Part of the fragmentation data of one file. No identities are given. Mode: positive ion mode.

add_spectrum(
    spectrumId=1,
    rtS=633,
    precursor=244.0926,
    mz=[86.062, 153.069, 181.063, 112.042, 70.029, 83.061, 88.039, 99.007, 109.101, 166.063, 123.049, 128.079, 226.087, 226.100, 43.057, 56.051, 84.081, 116.026, 151.031],
    h=[100, 40, 40, 30, 20, 20, 20, 20, 20, 20, 10, 10, 10, 10, 9, 9, 9, 9, 9]
)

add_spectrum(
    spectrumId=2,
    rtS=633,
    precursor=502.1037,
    mz=[258.054, 155.024, 245.060, 279.970, 241.021, 258.038, 399.063, 44.999, 128.945, 151.049, 197.995, 237.143, 266.096, 309.134, 390.992, 488.261],
    h=[100, 50, 50, 50, 24, 24, 24, 21, 21, 21, 21, 21, 21, 21, 21, 21]
)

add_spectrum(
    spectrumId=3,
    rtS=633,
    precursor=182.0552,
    mz=[166.983, 55.054, 113.049, 136.051, 45.032, 91.041, 98.963, 123.088, 77.040, 95.053, 110.067, 154.089],
    h=[100, 50, 50, 50, 24, 24, 24, 24, 21, 21, 21, 21]
)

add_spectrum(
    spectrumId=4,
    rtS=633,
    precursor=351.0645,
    mz=[128.953, 90.054, 141.120, 274.179],
    h=[100, 7, 6, 6]
)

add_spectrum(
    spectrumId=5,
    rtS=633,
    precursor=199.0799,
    mz=[110.073, 83.060, 136.047, 93.046, 98.977, 93.042],
    h=[100, 20, 7, 4, 4, 2]
)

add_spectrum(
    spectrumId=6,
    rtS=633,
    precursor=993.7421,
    mz=[709.347, 510.249, 539.301, 623.337, 706.418, 722.404, 793.425, 819.877, 869.966, 913.709, 931.347, 978.514, 440.913, 513.270, 614.352, 695.355, 729.244, 750.719, 853.697, 897.491, 942.985, 980.555],
    h=[100, 50, 50, 50, 50, 50, 50, 50, 50, 50, 50, 50, 42, 42, 42, 42, 42, 42, 42, 42, 42, 42]
)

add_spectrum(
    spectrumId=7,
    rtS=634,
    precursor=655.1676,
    mz=[655.167, 351.013, 509.136, 314.107, 482.025, 566.570, 623.795],
    h=[100, 11, 5, 5, 5, 5, 5]
)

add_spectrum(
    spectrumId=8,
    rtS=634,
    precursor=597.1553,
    mz=[268.108, 462.084, 136.061, 330.066, 250.086, 330.043, 462.057, 597.154, 128.954, 211.057, 399.027, 566.248],
    h=[100, 100, 67, 67, 33, 33, 33, 33, 29, 29, 29, 29]
)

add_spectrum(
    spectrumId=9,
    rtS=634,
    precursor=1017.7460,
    mz=[948.524, 636.367, 732.431, 784.447, 827.902, 976.181, 991.099, 1002.894, 1007.475, 1014.571, 227.080, 594.278, 737.450, 803.935, 836.120, 852.914, 936.500, 986.596, 1000.501],
    h=[100, 49, 49, 49, 49, 49, 49, 49, 49, 49, 43, 43, 43, 43, 43, 43, 43, 43, 43]
)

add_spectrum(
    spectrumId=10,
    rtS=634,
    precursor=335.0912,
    mz=[335.092, 173.036, 245.068, 112.028, 275.072, 167.997, 192.112],
    h=[100, 9, 6, 3, 3, 3, 3]
)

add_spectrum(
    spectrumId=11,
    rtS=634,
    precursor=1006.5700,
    mz=[1001.903, 769.385, 829.966, 843.897, 962.859, 1003.284, 165.963, 484.292, 515.312, 623.348, 654.451, 715.927, 771.449, 838.457, 932.649, 942.532],
    h=[100, 49, 49, 49, 49, 49, 43, 43, 43, 43, 43, 43, 43, 43, 43, 43]
)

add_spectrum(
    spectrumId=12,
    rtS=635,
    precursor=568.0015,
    mz=[345.943, 523.109, 128.953, 227.063, 338.888, 397.197],
    h=[100, 67, 29, 29, 29, 29]
)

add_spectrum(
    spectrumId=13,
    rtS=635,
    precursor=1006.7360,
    mz=[1006.732, 637.335, 930.813, 980.227, 887.469, 984.949, 1000.719, 1003.725, 283.182, 612.846, 807.029, 833.446, 936.342, 952.209, 970.410],
    h=[100, 40, 40, 40, 20, 20, 20, 20, 17, 17, 17, 17, 17, 17, 17]
)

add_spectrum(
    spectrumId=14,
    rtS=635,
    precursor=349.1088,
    mz=[59.059, 244.077, 274.091, 185.034, 244.062, 161.101, 313.103],
    h=[100, 100, 100, 49, 49, 43, 43]
)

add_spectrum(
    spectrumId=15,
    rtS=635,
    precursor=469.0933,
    mz=[175.001, 469.090, 141.117, 159.021, 453.341, 243.070],
    h=[100, 70, 6, 3, 3, 3]
)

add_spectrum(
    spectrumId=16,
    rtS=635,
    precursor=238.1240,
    mz=[90.091, 122.069, 126.058, 72.074, 106.066, 115.070, 43.056, 79.057, 137.113, 149.054, 159.060, 168.063],
    h=[100, 75, 50, 24, 24, 24, 21, 21, 21, 21, 21, 21]
)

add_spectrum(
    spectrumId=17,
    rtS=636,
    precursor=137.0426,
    mz=[65.041, 110.012, 110.031, 119.034, 55.031, 77.035, 77.041],
    h=[100, 100, 67, 67, 33, 33, 33]
)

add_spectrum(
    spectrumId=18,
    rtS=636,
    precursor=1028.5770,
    mz=[1028.576, 658.743, 780.953, 1007.518, 1013.301, 1015.960, 1018.246, 1025.299, 648.862, 771.846, 1000.513],
    h=[100, 20, 20, 20, 20, 20, 20, 20, 17, 17, 17]
)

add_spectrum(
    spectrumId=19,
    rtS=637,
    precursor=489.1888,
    mz=[59.061, 148.057, 91.063, 230.119, 344.998, 469.145],
    h=[100, 30, 13, 13, 13, 13]
)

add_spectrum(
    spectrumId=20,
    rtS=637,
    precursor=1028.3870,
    mz=[1028.380, 1016.167, 998.724, 1002.229, 1007.102, 1010.844, 1013.058, 1018.055, 1022.303, 1024.753, 1004.979, 1014.237],
    h=[100, 22, 11, 11, 11, 11, 11, 11, 11, 11, 9, 9]
)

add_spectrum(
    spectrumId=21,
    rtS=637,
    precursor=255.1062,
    mz=[110.071, 123.053, 94.045, 199.114, 80.052, 107.090, 184.121],
    h=[100, 50, 24, 24, 21, 21, 21]
)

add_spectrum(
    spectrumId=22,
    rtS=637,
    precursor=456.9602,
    mz=[345.937, 128.960, 234.910, 99.041, 215.138, 342.110, 446.851],
    h=[100, 67, 67, 29, 29, 29, 29]
)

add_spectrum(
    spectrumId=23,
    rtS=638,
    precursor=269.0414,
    mz=[104.992, 128.953],
    h=[100, 3]
)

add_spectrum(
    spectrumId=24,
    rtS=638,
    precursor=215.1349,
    mz=[169.134, 166.045, 215.138, 84.081, 70.064, 135.082, 114.054, 135.073, 53.038, 67.042, 164.029, 170.157],
    h=[100, 66, 42, 23, 12, 12, 6, 6, 5, 5, 5, 5]
)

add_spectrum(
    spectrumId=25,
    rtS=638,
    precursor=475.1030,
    mz=[181.011, 137.059, 123.045, 287.065, 462.871],
    h=[100, 14, 6, 6, 6]
)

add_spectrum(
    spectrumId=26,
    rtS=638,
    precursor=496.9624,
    mz=[274.916, 128.953, 279.979, 274.902, 345.943, 385.925, 84.046, 173.086, 452.861],
    h=[100, 60, 40, 20, 20, 20, 17, 17, 17]
)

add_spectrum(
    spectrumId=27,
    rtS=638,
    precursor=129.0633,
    mz=[83.059, 41.038, 70.070, 54.033, 61.974, 82.051, 129.060, 44.049, 81.045, 84.962],
    h=[100, 26, 26, 17, 17, 17, 17, 9, 9, 7]
)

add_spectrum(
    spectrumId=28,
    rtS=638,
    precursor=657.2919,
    mz=[657.289, 134.016, 321.999, 653.042],
    h=[100, 5, 5, 5]
)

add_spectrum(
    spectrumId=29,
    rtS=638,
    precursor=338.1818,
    mz=[59.059, 115.087, 83.045, 84.090, 130.087, 149.127, 175.117, 98.981, 111.077, 147.116, 193.052, 306.132],
    h=[100, 67, 33, 33, 33, 33, 33, 29, 29, 29, 29, 29]
)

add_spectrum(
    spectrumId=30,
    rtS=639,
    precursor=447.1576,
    mz=[346.102, 429.157, 89.058, 141.117, 346.087, 133.044, 208.963, 337.189, 432.103],
    h=[100, 100, 33, 33, 33, 29, 29, 29, 29]
)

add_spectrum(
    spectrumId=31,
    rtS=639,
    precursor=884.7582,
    mz=[592.797, 605.795, 636.805, 822.824, 630.034, 780.722, 822.751, 536.878, 599.040, 625.202, 882.630],
    h=[100, 25, 17, 17, 8, 8, 8, 7, 7, 7, 7]
)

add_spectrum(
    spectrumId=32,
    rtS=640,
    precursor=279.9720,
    mz=[150.026, 149.024, 128.952, 58.074, 121.032],
    h=[100, 79, 51, 5, 5]
)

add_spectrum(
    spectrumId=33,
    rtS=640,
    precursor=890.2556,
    mz=[890.262, 597.870, 552.800, 857.455, 851.313, 599.889, 884.366],
    h=[100, 60, 40, 40, 20, 17, 17]
)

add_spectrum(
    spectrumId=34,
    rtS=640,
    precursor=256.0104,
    mz=[70.067, 197.090, 71.053, 115.088, 151.085, 62.980, 70.061, 98.056, 111.061, 124.033, 87.040, 101.016, 132.001, 140.041, 176.076, 222.090],
    h=[100, 80, 40, 40, 40, 20, 20, 20, 20, 20, 17, 17, 17, 17, 17, 17]
)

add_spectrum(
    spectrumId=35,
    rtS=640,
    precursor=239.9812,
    mz=[128.949, 112.095, 128.946, 83.074, 148.067, 164.117],
    h=[100, 50, 24, 21, 21, 21]
)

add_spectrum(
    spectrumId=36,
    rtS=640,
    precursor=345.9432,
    mz=[98.982, 128.955, 174.992, 329.067, 77.012, 93.033, 137.098, 217.028],
    h=[100, 73, 7, 2, 2, 2, 2, 2]
)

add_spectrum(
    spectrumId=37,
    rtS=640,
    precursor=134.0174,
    mz=[77.038, 61.029, 118.067],
    h=[100, 88, 88]
)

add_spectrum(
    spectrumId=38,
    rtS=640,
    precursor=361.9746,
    mz=[128.955, 128.941, 260.061, 298.163],
    h=[100, 24, 21, 21]
)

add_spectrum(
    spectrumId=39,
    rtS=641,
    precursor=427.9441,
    mz=[234.923, 128.953, 128.948, 120.100, 202.185, 316.914],
    h=[100, 60, 40, 20, 17, 17]
)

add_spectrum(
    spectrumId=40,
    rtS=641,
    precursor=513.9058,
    mz=[340.882, 128.954, 340.864, 434.348, 496.154],
    h=[100, 26, 12, 11, 11]
)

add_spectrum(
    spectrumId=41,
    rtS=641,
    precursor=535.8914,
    mz=[281.048, 415.041, 147.065, 221.087, 341.016, 503.108, 326.964, 380.874, 73.050, 143.038, 207.037, 303.080, 503.073, 283.847],
    h=[100, 40, 17, 17, 11, 11, 8, 8, 5, 3, 3, 3, 3, 2]
)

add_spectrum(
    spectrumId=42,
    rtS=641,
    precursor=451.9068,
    mz=[128.951, 340.888, 217.102, 121.101, 311.258],
    h=[100, 79, 13, 11, 11]
)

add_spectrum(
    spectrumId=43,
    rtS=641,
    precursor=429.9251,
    mz=[274.912, 98.985, 128.949, 341.092, 341.014, 85.107, 109.029, 191.118],
    h=[100, 67, 67, 67, 33, 29, 29, 29]
)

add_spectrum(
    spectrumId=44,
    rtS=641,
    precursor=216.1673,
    mz=[100.075, 70.067, 100.053, 128.061, 128.069, 199.035, 68.052, 79.053, 166.047],
    h=[100, 5, 5, 5, 5, 5, 4, 4, 4]
)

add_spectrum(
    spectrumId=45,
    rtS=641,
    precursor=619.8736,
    mz=[557.878, 128.958, 446.852, 413.854, 368.090, 486.834, 545.215, 603.433],
    h=[100, 67, 67, 33, 29, 29, 29, 29]
)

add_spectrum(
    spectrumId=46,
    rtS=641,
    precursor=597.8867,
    mz=[486.830, 380.871, 491.913, 430.843, 473.890, 486.815, 563.064, 355.988, 411.957, 553.099],
    h=[100, 60, 60, 20, 20, 20, 20, 17, 17, 17]
)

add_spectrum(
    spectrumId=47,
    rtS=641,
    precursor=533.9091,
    mz=[340.873, 365.971, 451.900, 309.854, 445.059, 515.889],
    h=[100, 100, 100, 43, 43, 43]
)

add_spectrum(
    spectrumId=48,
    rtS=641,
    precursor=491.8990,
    mz=[380.868, 274.909, 340.886, 462.107, 259.152, 462.092, 474.128, 102.126, 212.050, 299.019, 373.203, 399.999],
    h=[100, 32, 32, 24, 16, 8, 8, 7, 7, 7, 7, 7]
)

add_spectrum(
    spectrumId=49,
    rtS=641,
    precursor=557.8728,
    mz=[446.834, 120.077, 553.256, 84.962, 309.179, 433.226],
    h=[100, 24, 24, 21, 21, 21]
)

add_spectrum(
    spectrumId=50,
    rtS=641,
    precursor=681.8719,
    mz=[557.870, 446.828, 557.917, 103.041, 371.099, 513.820, 622.763, 664.469],
    h=[100, 50, 50, 21, 21, 21, 21, 21]
)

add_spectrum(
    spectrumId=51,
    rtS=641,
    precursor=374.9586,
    mz=[128.952, 144.925, 115.038, 102.061, 132.986, 313.105],
    h=[100, 26, 18, 8, 8, 8]
)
